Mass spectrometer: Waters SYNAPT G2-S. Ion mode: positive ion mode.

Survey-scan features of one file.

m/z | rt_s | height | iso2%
183.038 | 671 | 4.4e2 | -
417.158 | 671 | 7.7e2 | -
674.314 | 671 | 7.7e2 | -
486.183 | 671 | 5.4e2 | -
199.983 | 671 | 5.4e2 | -
277.114 | 671 | 4.8e2 | -
439.209 | 671 | 4.7e2 | -
329.109 | 671 | 4.6e2 | -
702.309 | 671 | 4.2e2 | -
701.311 | 672 | 5.6e2 | -
363.157 | 672 | 4.5e2 | -
280.093 | 672 | 6.5e2 | -
252.118 | 672 | 4.3e2 | -
453.185 | 672 | 4.3e2 | -
833.239 | 672 | 7.0e2 | -
480.214 | 672 | 6.5e2 | -
493.226 | 672 | 6.5e2 | -
304.080 | 672 | 5.6e2 | -
433.160 | 673 | 7.2e2 | -
409.177 | 673 | 7.1e2 | -
556.232 | 673 | 5.4e2 | -
453.178 | 673 | 5.1e2 | -
982.270 | 673 | 4.8e2 | -
981.268 | 673 | 4.7e2 | -
670.264 | 673 | 4.2e2 | -
230.245 | 674 | 5.4e2 | -
375.093 | 674 | 5.4e2 | -
686.194 | 674 | 8.5e2 | -
577.243 | 674 | 8.2e2 | -
485.196 | 674 | 5.1e2 | -
309.003 | 674 | 4.6e2 | -
741.359 | 674 | 5.6e2 | -
462.182 | 675 | 6.7e2 | -
648.280 | 675 | 5.4e2 | -
772.344 | 675 | 4.8e2 | -
236.088 | 675 | 4.7e2 | -
524.220 | 675 | 7.9e2 | -
412.211 | 675 | 5.1e2 | -
604.271 | 675 | 6.7e2 | -
510.244 | 675 | 4.6e2 | -
440.199 | 675 | 4.2e2 | -
270.141 | 675 | 5.6e2 | -
502.195 | 675 | 4.7e2 | -
409.173 | 676 | 5.5e2 | -
752.230 | 676 | 4.4e2 | -
761.214 | 677 | 7.3e2 | -
374.138 | 677 | 6.0e2 | -
752.223 | 677 | 5.5e2 | -
909.243 | 677 | 5.0e2 | -
361.137 | 677 | 4.7e2 | -
685.199 | 677 | 7.2e2 | -
242.281 | 677 | 5.9e2 | -
648.278 | 677 | 5.8e2 | -
835.221 | 677 | 4.9e2 | -
470.199 | 677 | 4.4e2 | -
351.150 | 677 | 8.0e2 | -
486.180 | 677 | 5.0e2 | -
434.190 | 677 | 4.6e2 | -
483.250 | 677 | 4.5e2 | -
375.092 | 677 | 5.6e2 | -
374.336 | 677 | 5.2e2 | -
537.259 | 677 | 5.2e2 | -
523.231 | 677 | 5.1e2 | -
200.089 | 677 | 5.1e2 | -
453.184 | 677 | 4.2e2 | -
487.499 | 678 | 8.8e2 | -
501.191 | 678 | 8.7e2 | -
462.189 | 678 | 6.6e2 | -
432.177 | 678 | 5.8e2 | -
503.211 | 678 | 5.1e2 | -
242.921 | 678 | 4.2e2 | -
701.310 | 679 | 5.4e2 | -
378.162 | 679 | 5.2e2 | -
551.248 | 679 | 5.2e2 | -
324.141 | 679 | 5.1e2 | -
329.109 | 679 | 4.8e2 | -
714.299 | 679 | 4.6e2 | -
462.205 | 679 | 4.5e2 | -
205.033 | 679 | 4.2e2 | -
489.197 | 679 | 5.4e2 | -
472.175 | 679 | 5.0e2 | -
515.209 | 679 | 4.9e2 | -
510.248 | 679 | 4.3e2 | -
416.149 | 679 | 8.2e2 | -
170.976 | 679 | 6.8e2 | -
395.192 | 679 | 5.1e2 | -
480.208 | 679 | 4.9e2 | -
793.101 | 679 | 4.8e2 | -
320.111 | 680 | 5.6e2 | -
486.185 | 680 | 5.4e2 | -
577.242 | 680 | 8.1e2 | -
556.236 | 680 | 6.0e2 | -
418.164 | 680 | 5.1e2 | -
560.231 | 680 | 4.5e2 | -
348.065 | 680 | 7.9e2 | -
489.182 | 680 | 5.7e2 | -
347.128 | 680 | 4.6e2 | -
659.237 | 680 | 4.6e2 | -
359.116 | 681 | 6.7e2 | -
675.309 | 681 | 5.9e2 | -
701.304 | 681 | 5.6e2 | -
576.265 | 682 | 4.7e2 | -
409.176 | 683 | 6.4e2 | -
523.239 | 683 | 4.7e2 | -
230.245 | 683 | 4.4e2 | -
418.152 | 684 | 5.6e2 | -
430.154 | 684 | 8.6e2 | -
506.205 | 684 | 5.7e2 | -
446.128 | 684 | 8.3e2 | -
517.164 | 684 | 7.3e2 | -
588.198 | 684 | 5.9e2 | -
471.175 | 684 | 4.4e2 | -
610.170 | 684 | 5.8e2 | -
349.323 | 684 | 5.0e2 | -
262.147 | 684 | 4.6e2 | -
488.192 | 685 | 6.7e2 | -
480.217 | 685 | 5.4e2 | -
515.523 | 685 | 7.1e2 | -
461.193 | 685 | 6.2e2 | -
564.261 | 685 | 5.7e2 | -
435.168 | 685 | 6.1e2 | -
240.229 | 686 | 8.0e2 | -
183.082 | 686 | 4.3e2 | -
1056.279 | 686 | 5.0e2 | -
275.091 | 686 | 4.3e2 | -
409.177 | 686 | 4.2e2 | -
908.252 | 687 | 7.4e2 | -
617.035 | 687 | 5.8e2 | -
242.280 | 688 | 6.0e2 | -
296.291 | 688 | 5.2e2 | -
135.079 | 688 | 5.1e2 | -
537.260 | 688 | 4.9e2 | -
187.141 | 688 | 5.3e2 | -
834.213 | 688 | 5.0e2 | -
493.224 | 688 | 7.2e2 | -
909.244 | 688 | 5.0e2 | -
983.263 | 688 | 4.2e2 | -
686.196 | 689 | 6.5e2 | -
432.177 | 689 | 6.1e2 | -
480.209 | 689 | 5.9e2 | -
439.209 | 689 | 5.2e2 | -
183.191 | 689 | 4.5e2 | -
617.036 | 689 | 6.5e2 | -
280.092 | 689 | 5.4e2 | -
617.042 | 690 | 7.5e2 | -
396.189 | 690 | 4.3e2 | -
980.265 | 691 | 6.7e2 | -
412.212 | 691 | 4.6e2 | -
230.245 | 691 | 4.2e2 | -
286.307 | 691 | 5.3e2 | -
163.040 | 691 | 5.2e2 | -
453.186 | 691 | 4.4e2 | -
491.210 | 691 | 4.3e2 | -
214.250 | 692 | 8.3e2 | -
906.254 | 692 | 6.4e2 | -
751.226 | 692 | 7.6e2 | -
434.187 | 692 | 5.2e2 | -
452.196 | 692 | 6.3e2 | -
982.262 | 692 | 4.9e2 | -
326.370 | 692 | 4.4e2 | -
324.144 | 693 | 8.6e2 | -
254.118 | 693 | 5.8e2 | -
544.161 | 693 | 4.4e2 | -
349.324 | 693 | 4.2e2 | -
480.209 | 694 | 4.6e2 | -
611.177 | 694 | 5.9e2 | -
486.182 | 694 | 4.6e2 | -
489.197 | 694 | 6.2e2 | -
556.232 | 694 | 5.4e2 | -
502.195 | 694 | 5.2e2 | -
268.296 | 694 | 5.1e2 | -
604.273 | 694 | 4.6e2 | -
577.247 | 695 | 7.6e2 | -
418.152 | 695 | 5.7e2 | -
471.174 | 695 | 4.9e2 | -
507.208 | 695 | 4.3e2 | -
361.136 | 695 | 6.0e2 | -
364.136 | 695 | 5.9e2 | -
242.281 | 695 | 5.4e2 | -
523.234 | 695 | 5.0e2 | -
453.180 | 695 | 4.9e2 | -
272.090 | 695 | 4.6e2 | -
462.204 | 695 | 4.3e2 | -
528.191 | 695 | 4.3e2 | -
719.319 | 695 | 4.2e2 | -
489.187 | 695 | 5.7e2 | -
908.247 | 695 | 8.4e2 | -
277.114 | 695 | 5.9e2 | -
275.091 | 695 | 5.4e2 | -
304.082 | 695 | 5.2e2 | -
368.176 | 695 | 4.6e2 | -
409.177 | 696 | 7.4e2 | -
270.143 | 696 | 4.8e2 | -
330.096 | 696 | 4.7e2 | -
745.341 | 696 | 4.7e2 | -
111.091 | 697 | 7.1e2 | -
907.235 | 697 | 7.0e2 | -
280.092 | 697 | 4.6e2 | -
328.117 | 697 | 4.2e2 | -
433.158 | 698 | 6.9e2 | -
